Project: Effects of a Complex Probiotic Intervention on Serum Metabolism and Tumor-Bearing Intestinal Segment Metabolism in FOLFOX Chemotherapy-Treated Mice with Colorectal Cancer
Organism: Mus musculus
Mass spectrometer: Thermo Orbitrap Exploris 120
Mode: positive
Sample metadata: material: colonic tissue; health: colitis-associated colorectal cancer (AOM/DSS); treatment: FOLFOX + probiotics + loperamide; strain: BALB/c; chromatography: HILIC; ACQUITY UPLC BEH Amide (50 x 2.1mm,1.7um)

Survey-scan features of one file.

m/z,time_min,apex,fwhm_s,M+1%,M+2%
95.060,0.90,5.2e5,7,-,-
97.039,0.90,4.1e5,25,-,-
136.087,0.90,3.4e5,5,-,-
340.130,0.90,3.3e5,5,-,-
300.290,0.90,2.7e5,9,-,-
502.314,0.90,2.5e5,13,-,-
155.095,0.90,2.5e5,5,-,-
201.087,0.91,2.3e6,3,10,-
449.266,0.91,1.1e6,13,23,-
313.273,0.91,9.2e5,13,22,-
530.345,0.91,8.4e5,11,32,-
371.229,0.91,8.3e5,13,21,-
215.102,0.91,6.6e5,6,-,-
356.104,0.91,5.7e5,5,-,-
240.095,0.91,5.5e5,5,-,-
175.086,0.91,4.9e5,23,-,-
125.038,0.91,4.7e5,3,-,-
183.061,0.91,4.7e5,19,-,-
256.069,0.91,4.3e5,5,-,-
325.103,0.91,3.6e5,7,-,-
357.213,0.91,3.3e5,9,-,-
463.282,0.91,2.6e5,25,31,-
112.087,0.91,2.3e5,9,-,-
282.279,0.91,2.3e5,9,-,-
507.269,0.92,2.3e6,10,22,-
288.155,0.92,2.1e6,6,14,-
523.243,0.92,1.7e6,9,26,9
335.221,0.92,9.4e5,6,18,-
317.211,0.92,8.9e5,5,19,-
273.090,0.92,6.2e5,4,-,-
258.279,0.92,4.6e5,4,-,-
88.076,0.92,3.9e5,27,-,-
483.271,0.92,3.0e5,13,-,-
142.035,0.92,2.9e5,20,-,-
313.154,0.92,2.8e5,15,-,-
341.073,0.92,2.7e5,3,-,-
158.012,0.92,2.5e5,19,-,-
545.225,0.92,2.4e5,9,-,-
170.092,0.93,1.3e6,11,-,-
120.055,0.93,9.2e5,19,-,-
278.134,0.93,3.3e5,5,-,-
701.561,0.93,2.9e5,21,-,-
83.060,0.95,2.3e6,29,-,-
407.240,0.95,1.2e6,5,22,-
423.214,0.95,7.2e5,5,24,-
122.081,0.95,4.8e5,21,-,-
326.111,0.95,3.5e5,5,-,-
125.071,0.95,3.3e5,29,-,-
446.399,0.95,3.0e5,4,-,-
432.420,0.95,2.8e5,5,-,-
271.140,0.95,2.8e5,6,-,-
310.137,0.95,2.5e5,7,-,-
186.221,0.96,2.3e6,10,12,-
248.124,0.96,1.1e6,4,-,-
286.080,0.96,5.9e5,5,-,-
173.107,0.96,3.4e5,3,-,-
126.102,0.96,3.0e5,23,-,-
270.106,0.97,4.6e5,4,-,-
305.085,0.97,2.6e5,7,-,-
151.061,0.98,1.0e6,7,-,-
283.103,0.98,5.9e5,7,-,-
321.059,0.98,3.6e5,7,-,-
184.003,0.98,2.9e5,13,-,-
107.967,0.98,2.5e5,9,-,-
244.129,0.99,1.9e6,4,-,-
70.029,0.99,1.6e6,27,-,-
140.002,0.99,1.1e6,20,-,-
119.081,0.99,8.8e5,5,-,-
199.001,0.99,4.9e5,24,-,-
594.413,0.99,3.4e5,16,35,-
332.182,0.99,2.3e5,7,-,-
272.160,1.00,1.6e6,9,13,-
150.112,1.00,1.3e6,5,7,-
124.024,1.00,3.1e5,17,-,-
350.171,1.00,3.0e5,6,-,-
202.216,1.00,2.8e5,9,-,-
113.046,1.00,2.7e5,19,-,-
72.081,1.00,2.6e5,25,-,-
176.074,1.00,2.3e5,9,-,-
310.116,1.01,2.4e5,7,-,-
409.199,1.01,2.3e5,16,-,-
232.129,1.02,1.5e6,3,10,-
158.165,1.02,7.3e5,18,9,-
375.130,1.03,5.9e5,7,19,-
254.111,1.03,4.5e5,3,-,-
270.085,1.03,4.4e5,4,-,-
222.020,1.03,2.7e5,5,-,-
184.064,1.05,1.4e6,5,-,-
262.140,1.05,7.5e5,4,-,-
87.055,1.05,6.4e5,30,-,-
139.050,1.05,4.1e5,4,-,-
305.153,1.05,2.9e5,9,-,-
239.102,1.05,2.8e5,5,-,-
350.211,1.05,2.7e5,7,-,-
307.075,1.05,2.6e5,6,-,-
326.215,1.06,4.3e5,9,-,-
96.922,1.06,3.2e5,5,-,-
112.896,1.06,2.6e5,5,-,-
466.329,1.06,2.4e5,8,-,-
285.098,1.07,3.0e5,15,-,-
156.984,1.07,2.8e5,6,-,-
650.439,1.07,2.7e5,12,34,-
718.021,1.08,4.0e5,9,-,-
79.230,1.08,3.4e5,2,-,-
79.008,1.08,2.9e5,2,-,-
226.080,1.08,2.5e5,4,-,-
733.996,1.09,8.6e5,9,-,-
731.999,1.09,7.2e5,9,-,-
741.098,1.09,6.7e5,9,-,-
735.993,1.09,6.7e5,9,-,-
739.101,1.09,5.8e5,8,-,-
743.095,1.09,5.6e5,9,-,-
204.097,1.09,4.7e5,4,-,-
79.452,1.09,4.4e5,3,-,-
737.990,1.09,4.0e5,7,-,-
730.002,1.09,4.0e5,9,-,-
720.019,1.09,3.5e5,9,-,-
716.024,1.09,3.4e5,9,-,-
737.104,1.09,3.1e5,10,-,-
745.092,1.09,2.9e5,9,-,-
267.058,1.10,3.6e5,5,-,-
236.113,1.11,1.7e6,6,9,-
204.086,1.11,1.6e6,7,8,-
86.060,1.11,9.7e5,29,-,-
186.076,1.11,5.6e5,8,-,-
262.103,1.11,5.2e5,5,-,-
222.097,1.11,5.2e5,9,-,-
179.040,1.12,2.3e6,8,-,-
113.034,1.12,2.2e6,5,4,-
245.076,1.12,1.8e6,5,11,-
336.053,1.12,1.8e6,9,-,-
721.054,1.12,1.3e6,9,-,-
446.053,1.12,1.0e6,9,-,-
79.230,1.12,9.6e5,8,-,-
444.056,1.12,8.4e5,9,18,-
499.057,1.12,8.4e5,7,-,-
79.008,1.12,8.2e5,7,-,-
552.059,1.12,7.9e5,6,-,-
79.452,1.12,7.5e5,7,-,-
181.037,1.12,6.9e5,9,-,-
497.060,1.12,6.4e5,7,-,-
393.050,1.12,5.9e5,7,-,-
501.054,1.12,5.8e5,7,-,-
289.041,1.12,5.3e5,6,-,-
662.060,1.12,4.7e5,9,-,-
78.786,1.12,4.0e5,7,-,-
656.069,1.12,3.3e5,7,-,-
442.059,1.12,3.3e5,7,-,-
315.106,1.12,2.6e5,5,-,-
603.066,1.12,2.5e5,6,56,-
450.048,1.12,2.4e5,9,-,-
285.047,1.13,2.4e6,6,-,-
707.075,1.13,2.2e6,8,5,-
287.044,1.13,1.6e6,6,-,-
283.050,1.13,1.6e6,6,-,-
660.063,1.13,7.2e5,7,-,-
658.066,1.13,6.4e5,6,-,-
553.058,1.13,6.1e5,7,-,-
554.056,1.13,5.8e5,7,54,50
605.062,1.13,5.3e5,5,46,86
873.074,1.13,5.1e5,8,-,-
551.061,1.13,4.6e5,6,-,-
79.674,1.13,4.0e5,9,-,-
550.062,1.13,3.3e5,8,-,-
871.077,1.13,3.2e5,5,-,-
503.051,1.13,2.8e5,7,-,-
609.056,1.13,2.7e5,5,-,-
339.047,1.13,2.3e5,7,-,-
391.053,1.15,5.4e5,7,-,-
395.047,1.15,3.2e5,6,-,-
389.056,1.15,2.7e5,7,-,-
210.134,1.19,1.7e6,8,11,-
272.100,1.19,3.3e5,4,-,-
496.420,1.19,3.2e5,60,-,-
174.185,1.19,2.3e5,3,-,-
154.073,1.20,6.5e5,9,-,-
566.381,1.20,4.8e5,14,33,-
244.079,1.20,4.0e5,11,-,-
260.053,1.20,3.3e5,13,-,-
361.991,1.20,2.9e5,5,-,-
482.404,1.20,2.6e5,39,-,-
157.076,1.20,2.6e5,11,-,-
119.035,1.21,1.9e6,9,7,-
176.005,1.21,1.1e6,7,-,-
178.072,1.21,6.2e5,9,-,-
794.606,1.21,5.2e5,6,-,-
529.338,1.21,4.8e5,5,42,-
567.143,1.21,4.1e5,6,-,-
168.051,1.21,3.3e5,5,-,-
311.040,1.22,1.2e6,7,-,-
200.078,1.22,6.5e5,4,-,-
409.122,1.22,5.6e5,5,-,-
115.063,1.22,4.9e5,5,-,-
110.035,1.22,4.9e5,8,-,-
211.996,1.22,4.0e5,7,-,-
160.061,1.22,3.5e5,10,-,-
175.999,1.22,2.8e5,6,-,-
251.101,1.22,2.8e5,5,-,-
431.092,1.22,2.6e5,5,-,-
404.142,1.23,6.2e5,5,31,-
